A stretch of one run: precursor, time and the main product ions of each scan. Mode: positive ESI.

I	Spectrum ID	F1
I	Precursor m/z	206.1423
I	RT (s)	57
* 188.127 <1000>
* 102.053 <369>
* 170.116 <322>
* 152.045 <174>
* 93.071 <168>
* 147.981 <161>
* 177.053 <161>
* 85.067 <154>
* 161.092 <154>
* 105.931 <148>
* 123.090 <148>
* 131.075 <148>
* 142.960 <141>
* 146.072 <141>
* 181.955 <141>
* 113.064 <134>
* 131.048 <134>
* 144.973 <134>
* 191.143 <134>
* 126.086 <127>
* 141.963 <127>
* 160.087 <127>
* 163.076 <127>
* 191.077 <127>
* 127.075 <121>
* 163.935 <114>
* 189.128 <114>

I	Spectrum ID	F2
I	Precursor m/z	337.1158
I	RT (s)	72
* 205.098 <1000>
* 188.069 <713>
* 118.064 <562>
* 219.085 <342>
* 146.061 <329>
* 159.091 <329>
* 335.141 <301>
* 119.083 <288>
* 299.065 <288>
* 206.106 <274>
* 259.258 <274>
* 196.014 <260>
* 239.055 <260>
* 313.145 <260>
* 321.105 <260>
* 335.199 <205>

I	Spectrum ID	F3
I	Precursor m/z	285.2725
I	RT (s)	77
* 117.090 <1000>
* 187.165 <1000>
* 103.075 <909>
* 135.115 <672>
* 191.176 <654>
* 153.123 <618>
* 159.134 <618>
* 205.176 <582>
* 247.239 <563>
* 145.123 <545>
* 163.076 <545>
* 215.201 <527>
* 265.251 <454>
* 155.184 <436>
* 165.162 <436>
* 93.071 <418>
* 101.061 <418>
* 121.105 <418>
* 136.120 <418>
* 169.201 <418>
* 201.179 <418>
* 219.201 <400>
* 283.154 <400>
* 95.086 <382>
* 109.094 <382>
* 125.090 <382>
* 182.158 <382>
* 230.227 <382>
* 250.227 <382>
* 156.062 <363>
* 195.171 <363>
* 213.181 <363>
* 223.205 <363>
* 243.229 <363>
* 266.265 <363>
* 105.068 <345>

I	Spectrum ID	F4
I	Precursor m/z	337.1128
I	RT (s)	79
* 188.067 <1000>
* 146.061 <760>
* 321.107 <740>
* 335.174 <600>
* 304.300 <520>
* 257.252 <500>
* 292.174 <500>
* 159.092 <460>
* 188.115 <460>
* 132.044 <420>
* 115.960 <380>
* 205.093 <380>
* 239.141 <380>
* 308.061 <380>
* 144.081 <360>
* 143.071 <320>

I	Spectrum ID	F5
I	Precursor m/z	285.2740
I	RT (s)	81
* 285.277 <1000>
* 103.075 <143>
* 149.134 <117>
* 219.196 <117>
* 131.108 <115>
* 111.116 <109>
* 135.114 <96>
* 167.150 <92>
* 187.166 <90>
* 201.185 <87>
* 159.135 <85>
* 173.149 <83>
* 121.102 <81>
* 101.057 <79>
* 109.104 <77>
* 153.126 <77>
* 95.084 <73>
* 213.186 <70>
* 230.219 <66>
* 243.228 <66>
* 163.148 <64>
* 265.246 <64>
* 247.238 <60>
* 283.122 <60>
* 283.150 <60>
* 137.135 <58>
* 149.069 <58>
* 115.075 <55>
* 155.142 <53>
* 97.101 <51>
* 143.110 <51>
* 155.112 <51>
* 177.158 <51>
* 199.171 <51>
* 113.060 <49>
* 171.139 <49>

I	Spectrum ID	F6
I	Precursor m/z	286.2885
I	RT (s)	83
* 103.074 <1000>
* 149.133 <745>
* 109.100 <711>
* 247.237 <611>
* 215.200 <600>
* 111.115 <578>
* 201.185 <545>
* 135.114 <489>
* 117.090 <467>
* 233.208 <455>
* 159.137 <444>
* 97.100 <411>
* 177.163 <378>
* 229.213 <367>
* 173.152 <344>
* 205.204 <300>
* 163.003 <289>
* 106.050 <278>
* 156.973 <278>
* 223.207 <278>
* 118.085 <267>
* 136.119 <267>
* 153.124 <267>
* 213.184 <267>
* 107.090 <256>
* 191.159 <256>
* 209.094 <256>
* 215.151 <256>
* 101.060 <244>
* 121.101 <244>
* 126.100 <244>
* 245.068 <244>
* 245.878 <244>
* 277.061 <244>
* 125.095 <233>
* 150.138 <233>

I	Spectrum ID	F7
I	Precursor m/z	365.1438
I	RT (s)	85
* 188.068 <1000>
* 146.056 <938>
* 205.096 <771>
* 118.063 <646>
* 276.119 <521>
* 227.055 <500>
* 243.096 <479>
* 183.093 <458>
* 190.075 <458>
* 322.170 <458>
* 147.056 <438>
* 207.066 <438>
* 251.112 <438>
* 341.236 <438>
* 144.087 <417>
* 251.014 <417>
* 256.016 <396>
* 349.140 <396>

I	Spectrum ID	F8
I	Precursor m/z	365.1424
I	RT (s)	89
* 205.094 <1000>
* 229.156 <810>
* 118.064 <707>
* 188.069 <431>
* 147.068 <396>
* 162.982 <379>
* 167.073 <379>
* 276.119 <379>
* 243.096 <362>
* 144.082 <345>
* 206.089 <345>
* 303.084 <345>
* 132.083 <328>
* 133.081 <328>
* 143.074 <328>
* 185.069 <328>
* 207.100 <328>
* 363.255 <259>

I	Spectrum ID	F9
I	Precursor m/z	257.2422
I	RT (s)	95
* 125.099 <1000>
* 187.168 <701>
* 149.132 <626>
* 237.218 <626>
* 131.106 <582>
* 117.091 <567>
* 123.114 <522>
* 167.143 <462>
* 173.151 <403>
* 181.124 <388>
* 207.106 <388>
* 150.144 <373>
* 180.086 <373>
* 111.082 <358>
* 137.128 <358>
* 187.050 <358>
* 202.184 <358>
* 255.158 <358>
* 191.044 <343>
* 213.079 <343>
* 215.201 <343>
* 255.127 <343>
* 141.131 <328>
* 219.100 <328>
* 248.084 <328>
* 103.074 <313>
* 171.143 <313>
* 221.224 <313>
* 95.084 <298>
* 104.078 <298>
* 131.123 <298>
* 159.132 <298>
* 195.174 <298>
* 198.191 <298>
* 201.188 <298>
* 140.119 <283>

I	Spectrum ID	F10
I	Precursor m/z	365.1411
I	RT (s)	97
* 167.072 <1000>
* 164.086 <448>
* 118.093 <403>
* 110.070 <358>
* 183.096 <358>
* 208.077 <358>
* 307.185 <328>
* 343.086 <328>
* 121.030 <299>
* 202.098 <299>
* 285.279 <299>
* 159.092 <284>
* 245.066 <254>
* 251.093 <239>

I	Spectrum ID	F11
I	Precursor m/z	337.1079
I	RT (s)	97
* 337.103 <1000>
* 321.107 <126>
* 183.097 <107>
* 314.885 <80>
* 208.091 <68>
* 292.874 <68>
* 159.994 <64>
* 204.113 <64>
* 297.691 <61>
* 153.089 <58>
* 272.136 <58>
* 277.130 <58>
* 320.228 <58>

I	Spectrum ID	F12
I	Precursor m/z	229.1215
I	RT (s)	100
* 183.111 <1000>
* 118.086 <357>
* 184.116 <112>
* 116.070 <97>
* 138.087 <89>
* 119.088 <87>
* 145.932 <68>
* 211.108 <66>
* 155.135 <56>
* 126.970 <54>
* 110.078 <52>
* 117.093 <50>
* 123.080 <50>
* 151.036 <50>
* 111.119 <48>
* 128.950 <48>
* 149.062 <48>
* 185.168 <48>
* 108.043 <43>
* 155.065 <43>
* 111.079 <41>
* 167.954 <41>
* 182.134 <41>
* 95.084 <39>
* 181.949 <39>
* 214.076 <39>
* 226.944 <39>
* 132.101 <37>
* 155.116 <37>
* 163.942 <35>
* 186.952 <35>

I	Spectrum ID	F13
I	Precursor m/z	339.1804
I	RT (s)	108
* 337.101 <1000>
* 181.083 <491>
* 321.103 <207>
* 183.095 <155>
* 224.739 <111>
* 136.077 <89>
* 279.014 <89>
* 110.064 <85>
* 226.941 <81>
* 304.116 <81>
* 126.052 <78>
* 149.062 <78>
* 163.079 <78>
* 170.092 <78>
* 257.242 <78>
* 290.132 <78>
* 291.125 <78>
* 122.034 <74>
* 188.039 <74>
* 251.021 <74>
* 285.053 <74>
* 295.134 <74>
* 93.044 <70>
* 169.085 <70>
* 297.043 <70>
* 322.105 <66>
* 121.034 <52>

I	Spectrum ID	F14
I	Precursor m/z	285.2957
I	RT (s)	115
* 153.130 <1000>
* 201.186 <1000>
* 117.087 <954>
* 139.111 <907>
* 243.234 <861>
* 219.192 <791>
* 121.099 <721>
* 167.148 <605>
* 205.073 <605>
* 209.191 <605>
* 257.038 <582>
* 97.103 <558>
* 251.175 <558>
* 268.152 <558>
* 171.042 <535>
* 243.046 <535>
* 254.152 <535>
* 223.208 <512>
* 169.159 <489>
* 233.223 <489>
* 237.211 <489>
* 244.148 <489>
* 258.147 <489>
* 265.253 <489>
* 129.093 <465>
* 131.102 <465>
* 157.155 <465>
* 191.072 <465>
* 191.187 <465>
* 218.871 <465>
* 229.151 <465>
* 104.079 <442>
* 177.161 <442>
* 187.172 <419>
* 283.155 <419>
* 109.097 <326>

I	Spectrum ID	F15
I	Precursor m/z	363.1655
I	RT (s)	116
* 319.204 <1000>
* 163.075 <965>
* 139.048 <862>
* 214.996 <862>
* 164.084 <827>
* 166.083 <793>
* 194.090 <793>
* 214.877 <793>
* 274.074 <793>
* 99.045 <758>
* 105.033 <758>
* 119.046 <758>
* 119.065 <758>
* 258.094 <758>
* 109.064 <724>
* 111.959 <724>
* 206.086 <724>
* 148.116 <689>
* 221.049 <689>
* 299.089 <689>
* 361.227 <689>
* 203.069 <655>
* 218.083 <655>
* 243.089 <586>

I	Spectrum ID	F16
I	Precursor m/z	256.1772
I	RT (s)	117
* 239.146 <1000>
* 133.085 <444>
* 103.073 <236>
* 240.152 <224>
* 153.127 <184>
* 173.150 <184>
* 131.105 <176>
* 139.110 <172>
* 95.086 <164>
* 213.922 <156>
* 111.081 <140>
* 151.095 <136>
* 159.138 <136>
* 167.140 <136>
* 219.115 <132>
* 148.100 <128>
* 177.109 <128>
* 134.087 <120>
* 187.164 <104>
* 117.089 <96>
* 139.144 <96>
* 140.056 <96>
* 153.091 <96>
* 165.119 <96>
* 202.010 <96>
* 99.043 <92>
* 107.082 <92>
* 111.117 <92>
* 130.064 <92>
* 135.114 <92>
* 234.089 <92>
* 174.103 <88>
* 193.058 <88>
* 101.055 <84>
* 129.091 <84>
* 145.067 <84>

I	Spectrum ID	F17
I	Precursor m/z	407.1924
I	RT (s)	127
* 188.065 <1000>
* 223.082 <960>
* 265.052 <920>
* 288.160 <920>
* 386.680 <920>
* 119.085 <880>
* 273.173 <880>
* 288.073 <880>
* 383.220 <880>
* 189.112 <840>
* 236.076 <840>
* 329.177 <840>
* 346.138 <840>
* 364.162 <840>
* 395.159 <840>
* 117.056 <800>
* 133.051 <800>
* 185.117 <800>
* 209.076 <800>
* 279.040 <800>
* 312.058 <800>
* 331.135 <800>
* 213.120 <760>
* 353.160 <760>
* 233.025 <720>

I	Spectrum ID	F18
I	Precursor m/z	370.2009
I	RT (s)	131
* 370.196 <1000>
* 110.071 <126>
* 171.096 <114>
* 217.004 <114>
* 223.094 <103>
* 241.052 <76>
* 269.065 <76>
* 121.087 <73>
* 308.196 <73>
* 335.163 <73>
* 95.046 <70>
* 95.086 <70>
* 133.104 <67>
* 137.059 <67>
* 175.960 <67>
* 255.094 <67>
* 328.042 <67>
* 257.076 <65>
* 146.060 <62>
* 307.112 <62>
* 325.205 <62>
* 354.190 <62>
* 111.071 <59>
* 146.991 <59>
* 167.071 <59>
* 209.079 <59>
* 112.087 <56>
* 144.000 <56>
* 172.098 <56>
* 195.088 <56>
* 311.083 <56>
* 315.075 <56>
* 350.114 <56>
* 367.181 <56>
* 221.054 <50>
* 324.189 <50>

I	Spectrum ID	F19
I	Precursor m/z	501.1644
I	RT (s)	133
* 267.092 <1000>
* 137.059 <880>
* 498.225 <857>
* 181.052 <690>
* 322.120 <667>
* 213.083 <619>
* 390.206 <619>
* 193.050 <595>
* 129.101 <547>
* 296.194 <547>
* 110.973 <524>
* 185.064 <524>
* 110.076 <500>
* 156.065 <500>
* 182.986 <500>
* 245.102 <500>
* 373.098 <500>
* 428.013 <500>
* 438.091 <500>
* 96.087 <476>
* 158.121 <476>
* 187.048 <452>
* 209.048 <452>
* 327.171 <452>
* 332.083 <452>
* 355.136 <452>
* 303.116 <309>

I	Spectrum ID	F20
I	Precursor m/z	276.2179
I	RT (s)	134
* 276.215 <1000>
* 188.125 <192>
* 140.106 <100>
* 259.064 <96>
* 219.041 <89>
* 261.144 <89>
* 163.040 <85>
* 200.122 <81>
* 251.087 <81>
* 256.096 <81>
* 116.063 <78>
* 151.073 <78>
* 258.248 <78>
* 126.028 <74>
* 200.158 <74>
* 214.143 <74>
* 235.054 <74>
* 110.101 <70>
* 114.986 <70>
* 154.064 <70>
* 237.000 <70>
* 197.119 <63>
* 167.070 <48>

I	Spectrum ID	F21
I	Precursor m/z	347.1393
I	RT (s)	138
* 185.080 <1000>
* 153.053 <346>
* 125.059 <190>
* 211.074 <179>
* 154.062 <120>
* 328.203 <113>
* 139.040 <97>
* 186.084 <88>
* 110.035 <86>
* 177.114 <86>
* 133.083 <85>
* 327.195 <75>
* 293.116 <69>
* 269.114 <65>
* 107.047 <64>
* 247.127 <61>
* 180.082 <57>
* 207.079 <54>
* 294.124 <54>
* 311.119 <49>
* 209.081 <48>
* 210.084 <48>
* 214.076 <48>
* 111.042 <45>
* 187.103 <45>
* 225.086 <45>
* 134.089 <43>
* 123.042 <41>
* 181.085 <41>
* 149.098 <40>
* 215.097 <40>
* 215.128 <40>
* 228.099 <40>
* 253.082 <40>
* 278.088 <40>
* 329.164 <40>

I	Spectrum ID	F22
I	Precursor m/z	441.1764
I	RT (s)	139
* 441.172 <1000>
* 257.097 <104>
* 268.081 <61>
* 260.166 <51>
* 298.216 <51>
* 381.164 <51>
* 277.062 <45>
* 229.079 <43>
* 237.116 <40>
* 382.033 <40>
* 219.059 <38>
* 246.106 <38>
* 279.060 <38>
* 343.192 <38>
* 347.678 <38>
* 161.062 <37>
* 215.069 <37>
* 258.132 <37>
* 164.093 <35>
* 307.150 <35>
* 319.158 <35>
* 353.216 <35>
* 137.060 <34>
* 163.089 <34>
* 185.044 <34>
* 193.080 <34>
* 209.002 <34>
* 256.137 <34>
* 293.010 <34>
* 379.063 <34>
* 384.221 <34>
* 421.171 <34>
* 107.045 <32>
* 139.050 <32>
* 151.066 <32>
* 174.126 <32>

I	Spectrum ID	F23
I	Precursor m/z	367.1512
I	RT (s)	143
* 367.147 <1000>
* 365.132 <535>
* 121.040 <154>
* 349.135 <135>
* 304.160 <128>
* 351.652 <99>
* 323.164 <96>
* 270.088 <93>
* 139.052 <83>
* 134.046 <80>
* 137.095 <80>
* 281.010 <80>
* 305.167 <80>
* 95.061 <77>
* 174.082 <77>
* 210.107 <77>
* 105.035 <74>
* 153.066 <70>
* 223.100 <70>
* 266.105 <70>
* 347.882 <67>
* 120.041 <64>
* 121.074 <61>
* 165.093 <61>
* 322.173 <61>
* 347.180 <58>
* 197.126 <54>

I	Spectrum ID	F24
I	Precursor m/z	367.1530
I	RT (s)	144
* 365.134 <1000>
* 367.152 <536>
* 139.052 <187>
* 323.158 <131>
* 208.996 <111>
* 93.043 <103>
* 304.169 <99>
* 351.157 <91>
* 234.086 <87>
* 166.099 <83>
* 240.961 <83>
* 303.136 <83>
* 119.046 <79>
* 133.079 <79>
* 206.114 <79>
* 207.100 <79>
* 211.062 <79>
* 151.110 <75>
* 342.243 <75>
* 347.152 <75>
* 235.101 <63>
* 305.138 <56>
* 365.185 <52>

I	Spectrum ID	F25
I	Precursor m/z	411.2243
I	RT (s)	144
* 411.220 <1000>
* 155.067 <411>
* 133.086 <302>
* 217.105 <254>
* 305.159 <246>
* 261.133 <226>
* 111.043 <214>
* 131.071 <173>
* 409.180 <157>
* 367.199 <153>
* 177.108 <145>
* 199.094 <141>
* 409.219 <137>
* 409.145 <121>
* 243.122 <117>
* 199.113 <109>
* 251.128 <109>
* 283.170 <109>
* 173.085 <105>
* 176.081 <105>
* 185.157 <101>
* 257.146 <101>
* 381.102 <101>
* 89.062 <97>
* 99.045 <97>
* 113.058 <97>
* 161.057 <97>
* 215.102 <97>
* 359.247 <97>
* 365.203 <97>
* 175.095 <93>
* 213.086 <93>
* 280.184 <93>
* 292.123 <93>
* 323.166 <93>
* 408.804 <93>

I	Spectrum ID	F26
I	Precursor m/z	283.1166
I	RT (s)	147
* 283.113 <1000>
* 281.130 <213>
* 243.226 <113>
* 149.127 <106>
* 121.039 <100>
* 211.093 <100>
* 209.083 <96>
* 268.078 <96>
* 135.119 <93>
* 103.074 <90>
* 138.032 <90>
* 185.136 <90>
* 205.131 <90>
* 200.029 <86>
* 130.062 <83>
* 139.081 <80>
* 156.077 <80>
* 225.228 <80>
* 209.194 <76>
* 143.064 <73>
* 259.021 <70>
* 281.102 <70>
* 163.144 <66>
* 173.998 <66>
* 193.122 <66>
* 213.033 <66>
* 227.052 <66>
* 243.071 <66>
* 246.196 <66>
* 123.117 <63>
* 154.116 <63>
* 209.128 <63>
* 234.083 <63>
* 235.112 <63>
* 247.199 <63>
* 265.141 <63>

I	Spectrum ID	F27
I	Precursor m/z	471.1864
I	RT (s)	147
* 471.181 <1000>
* 140.044 <215>
* 468.246 <155>
* 469.238 <135>
* 283.113 <127>
* 209.079 <124>
* 283.146 <108>
* 121.064 <96>
* 125.026 <96>
* 279.084 <96>
* 141.067 <92>
* 168.018 <92>
* 427.154 <92>
* 459.712 <92>
* 156.070 <88>
* 177.109 <88>
* 243.091 <88>
* 453.404 <88>
* 109.065 <84>
* 111.042 <84>
* 181.047 <84>
* 191.072 <84>
* 196.089 <84>
* 284.148 <84>
* 309.220 <84>
* 410.171 <84>
* 391.059 <80>
* 433.170 <80>
* 356.205 <76>
* 367.131 <76>
* 426.143 <76>
* 455.243 <76>
* 182.081 <68>
* 189.040 <68>
* 281.138 <52>

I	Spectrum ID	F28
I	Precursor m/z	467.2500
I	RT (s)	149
* 467.245 <1000>
* 191.985 <144>
* 327.175 <144>
* 441.431 <138>
* 132.054 <133>
* 147.037 <133>
* 246.047 <133>
* 301.066 <127>
* 361.190 <127>
* 137.058 <122>
* 240.178 <122>
* 326.057 <122>
* 151.042 <116>
* 98.976 <111>
* 105.070 <111>
* 203.049 <111>
* 216.097 <111>
* 278.108 <111>
* 368.218 <111>
* 382.162 <111>
* 189.090 <105>
* 264.150 <105>
* 267.157 <105>
* 279.120 <105>
* 289.140 <105>
* 395.151 <105>
* 402.169 <105>
* 421.743 <105>
* 431.232 <105>
* 243.088 <83>
* 433.207 <72>

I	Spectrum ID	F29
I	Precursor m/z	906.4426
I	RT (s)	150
* 467.187 <1000>
* 265.140 <251>
* 445.207 <213>
* 468.192 <179>
* 266.149 <157>
* 247.124 <145>
* 447.211 <128>
* 505.293 <115>
* 576.170 <115>
* 119.068 <111>
* 177.104 <106>
* 296.099 <106>
* 340.113 <102>
* 362.102 <102>
* 111.046 <98>
* 163.077 <98>
* 379.168 <98>
* 393.118 <98>
* 837.148 <98>
* 902.116 <98>
* 161.095 <94>
* 333.150 <94>
* 445.010 <94>
* 690.748 <94>
* 467.435 <89>
* 586.289 <89>
* 106.032 <85>
* 160.125 <85>
* 194.110 <85>
* 201.130 <85>
* 215.113 <85>
* 337.062 <85>
* 368.062 <85>
* 446.213 <85>
* 460.152 <85>
* 585.667 <85>

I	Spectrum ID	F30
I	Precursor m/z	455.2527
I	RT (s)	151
* 455.249 <1000>
* 261.133 <354>
* 133.085 <199>
* 131.069 <181>
* 177.113 <176>
* 305.158 <154>
* 217.109 <136>
* 287.147 <136>
* 349.182 <130>
* 221.139 <122>
* 155.066 <117>
* 173.084 <117>
* 247.102 <106>
* 271.119 <101>
* 411.228 <98>
* 199.096 <96>
* 453.174 <96>
* 111.045 <93>
* 267.117 <88>
* 195.120 <82>
* 323.172 <80>
* 331.115 <80>
* 145.079 <74>
* 153.055 <72>
* 253.103 <72>
* 367.200 <72>
* 453.233 <72>
* 117.091 <69>
* 215.101 <69>
* 293.184 <69>
* 375.187 <69>
* 403.135 <69>
* 445.694 <66>
* 141.109 <64>
* 235.100 <64>
* 283.156 <64>

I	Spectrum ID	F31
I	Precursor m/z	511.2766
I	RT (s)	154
* 511.273 <1000>
* 283.152 <173>
* 167.066 <158>
* 207.006 <108>
* 287.088 <108>
* 285.104 <100>
* 143.086 <96>
* 251.102 <96>
* 163.073 <92>
* 166.083 <92>
* 265.136 <92>
* 297.168 <92>
* 355.110 <92>
* 500.753 <88>
* 121.064 <85>
* 138.968 <85>
* 177.053 <85>
* 434.226 <85>
* 208.066 <81>
* 396.096 <81>
* 509.169 <81>
* 119.044 <77>
* 162.843 <77>
* 196.114 <77>
* 197.009 <77>
* 353.187 <77>
* 508.498 <77>
* 509.265 <77>
* 162.985 <73>
* 164.078 <73>
* 193.082 <73>
* 227.106 <73>
* 260.139 <73>
* 270.100 <73>
* 281.151 <73>
* 502.218 <73>

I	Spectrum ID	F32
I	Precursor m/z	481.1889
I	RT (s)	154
* 137.059 <1000>
* 315.121 <616>
* 316.125 <234>
* 297.110 <226>
* 285.108 <206>
* 277.119 <142>
* 309.105 <136>
* 463.176 <136>
* 138.063 <128>
* 281.140 <128>
* 327.126 <117>
* 211.074 <114>
* 191.105 <106>
* 193.068 <106>
* 298.105 <103>
* 433.158 <103>
* 451.192 <103>
* 167.067 <100>
* 239.102 <97>
* 317.133 <97>
* 194.076 <95>
* 122.036 <89>
* 120.080 <86>
* 315.071 <81>
* 204.121 <78>
* 238.102 <78>
* 147.043 <75>
* 389.237 <75>
* 362.124 <72>
* 479.240 <72>
* 123.039 <70>
* 230.091 <70>
* 283.098 <70>
* 161.054 <67>
* 227.072 <67>
* 240.074 <67>

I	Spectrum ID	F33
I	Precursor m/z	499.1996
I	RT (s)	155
* 271.096 <1000>
* 137.058 <671>
* 122.034 <137>
* 179.069 <135>
* 272.097 <130>
* 497.241 <111>
* 165.067 <109>
* 453.205 <101>
* 138.062 <98>
* 193.079 <93>
* 211.076 <86>
* 239.069 <80>
* 297.109 <80>
* 270.080 <73>
* 301.076 <70>
* 488.119 <70>
* 310.049 <67>
* 170.081 <65>
* 484.917 <65>
* 194.070 <62>
* 423.112 <62>
* 167.064 <60>
* 226.105 <60>
* 236.107 <60>
* 121.062 <57>
* 153.071 <57>
* 393.161 <57>
* 452.270 <57>
* 116.056 <54>
* 184.054 <54>
* 254.094 <54>
* 261.131 <54>
* 285.109 <54>
* 349.144 <54>
* 379.011 <54>
* 394.211 <54>

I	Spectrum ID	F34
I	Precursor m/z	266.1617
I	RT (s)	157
* 231.122 <1000>
* 214.116 <535>
* 249.133 <535>
* 213.110 <453>
* 264.118 <442>
* 235.090 <372>
* 123.116 <349>
* 139.074 <326>
* 255.148 <326>
* 264.192 <314>
* 147.042 <279>
* 207.072 <279>
* 236.144 <279>
* 224.036 <267>
* 247.136 <267>
* 109.104 <256>
* 95.084 <244>
* 210.121 <244>
* 249.203 <244>
* 259.076 <244>
* 98.107 <233>
* 251.115 <233>
* 123.075 <221>
* 130.080 <221>
* 135.137 <221>
* 137.123 <221>
* 145.098 <221>
* 204.124 <221>
* 226.992 <221>
* 251.197 <221>
* 157.085 <209>
* 232.124 <209>
* 175.093 <174>

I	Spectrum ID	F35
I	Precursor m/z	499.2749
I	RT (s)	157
* 499.275 <1000>
* 137.059 <408>
* 271.093 <377>
* 261.133 <262>
* 133.085 <236>
* 305.157 <234>
* 349.185 <134>
* 199.095 <119>
* 155.069 <115>
* 99.044 <109>
* 455.245 <89>
* 262.135 <83>
* 111.044 <81>
* 161.062 <81>
* 217.104 <81>
* 285.101 <79>
* 287.143 <74>
* 272.099 <70>
* 350.204 <68>
* 138.066 <66>
* 273.105 <66>
* 301.166 <66>
* 323.179 <66>
* 175.096 <62>
* 411.220 <62>
* 473.857 <60>
* 297.110 <57>
* 105.068 <55>
* 239.148 <55>
* 359.119 <55>
* 497.215 <55>
* 131.064 <53>
* 178.110 <53>
* 213.085 <53>
* 412.219 <53>
* 110.038 <51>

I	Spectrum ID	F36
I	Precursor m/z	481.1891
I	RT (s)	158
* 137.058 <1000>
* 315.120 <596>
* 138.063 <235>
* 297.113 <225>
* 285.111 <152>
* 329.062 <129>
* 223.076 <122>
* 282.088 <122>
* 122.036 <119>
* 194.069 <116>
* 103.052 <113>
* 237.092 <113>
* 271.099 <109>
* 316.126 <109>
* 463.167 <109>
* 239.070 <106>
* 166.072 <96>
* 99.043 <93>
* 161.053 <93>
* 189.060 <93>
* 255.101 <89>
* 367.840 <89>
* 133.047 <86>
* 177.064 <83>
* 179.080 <83>
* 275.109 <83>
* 472.724 <83>
* 165.067 <79>
* 175.046 <79>
* 238.093 <79>
* 307.125 <79>
* 135.043 <76>
* 147.986 <76>
* 200.153 <76>
* 227.065 <76>
* 362.128 <76>

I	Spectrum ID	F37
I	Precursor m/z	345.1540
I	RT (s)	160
* 345.151 <1000>
* 163.074 <196>
* 105.031 <160>
* 213.155 <123>
* 258.104 <96>
* 311.127 <83>
* 263.098 <77>
* 297.108 <69>
* 293.170 <65>
* 343.204 <65>
* 309.113 <58>
* 323.170 <58>
* 109.065 <54>
* 200.060 <54>
* 279.160 <54>
* 211.073 <52>
* 242.158 <52>
* 266.086 <52>
* 151.071 <50>
* 165.082 <48>
* 165.116 <48>
* 176.052 <48>
* 313.089 <48>
* 107.047 <46>
* 130.076 <46>
* 178.058 <46>
* 192.104 <46>
* 201.096 <46>
* 248.125 <46>
* 327.189 <46>
* 123.046 <44>
* 182.048 <44>
* 199.091 <44>
* 213.112 <44>
* 217.019 <44>
* 343.134 <44>

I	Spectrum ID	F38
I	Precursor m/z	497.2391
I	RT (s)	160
* 497.235 <1000>
* 279.137 <116>
* 495.240 <101>
* 168.075 <95>
* 163.092 <89>
* 239.086 <80>
* 207.106 <76>
* 267.152 <76>
* 133.086 <70>
* 138.980 <70>
* 143.074 <70>
* 261.131 <70>
* 269.169 <70>
* 399.085 <67>
* 134.086 <64>
* 183.083 <64>
* 215.070 <64>
* 281.125 <64>
* 427.758 <64>
* 251.123 <61>
* 268.155 <61>
* 290.142 <61>
* 309.129 <61>
* 414.199 <61>
* 494.226 <61>
* 136.077 <58>
* 151.037 <58>
* 227.064 <58>
* 255.120 <58>
* 271.140 <58>
* 299.113 <58>
* 356.118 <58>
* 360.091 <58>
* 455.239 <58>
* 225.095 <52>
* 265.134 <46>

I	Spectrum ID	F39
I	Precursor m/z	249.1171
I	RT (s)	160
* 249.114 <1000>
* 189.042 <86>
* 233.071 <86>
* 233.144 <82>
* 220.096 <79>
* 163.027 <67>
* 186.051 <67>
* 191.146 <62>
* 216.088 <58>
* 100.986 <54>
* 204.064 <54>
* 247.130 <54>
* 141.088 <52>
* 95.085 <49>
* 170.069 <49>
* 187.061 <49>
* 217.080 <49>
* 150.134 <47>
* 145.019 <45>
* 145.103 <45>
* 155.033 <45>
* 156.052 <45>
* 162.050 <45>
* 187.080 <45>
* 207.048 <45>
* 229.130 <43>
* 116.060 <41>
* 142.037 <41>
* 203.068 <41>
* 217.140 <41>
* 221.035 <41>
* 239.043 <41>
* 189.085 <39>
* 215.123 <39>
* 219.103 <30>

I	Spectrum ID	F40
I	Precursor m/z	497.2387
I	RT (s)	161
* 495.240 <1000>
* 279.135 <343>
* 497.238 <271>
* 267.154 <267>
* 280.140 <259>
* 211.075 <203>
* 315.161 <199>
* 253.136 <186>
* 251.113 <174>
* 316.166 <165>
* 297.149 <157>
* 298.153 <148>
* 199.070 <144>
* 212.079 <114>
* 333.081 <114>
* 163.070 <110>
* 131.064 <106>
* 494.690 <106>
* 256.102 <102>
* 121.085 <97>
* 133.088 <97>
* 165.058 <97>
* 213.084 <97>
* 255.122 <97>
* 323.141 <97>
* 391.114 <97>
* 138.110 <93>
* 141.095 <93>
* 159.019 <93>
* 249.113 <93>
* 124.110 <89>
* 151.142 <89>
* 181.045 <89>
* 187.075 <89>
* 196.084 <89>
* 260.787 <89>

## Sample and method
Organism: Homo sapiens
Instrument: maXis
Material: skin swab
Dataset: Topobiographical molecular analysis of human skin
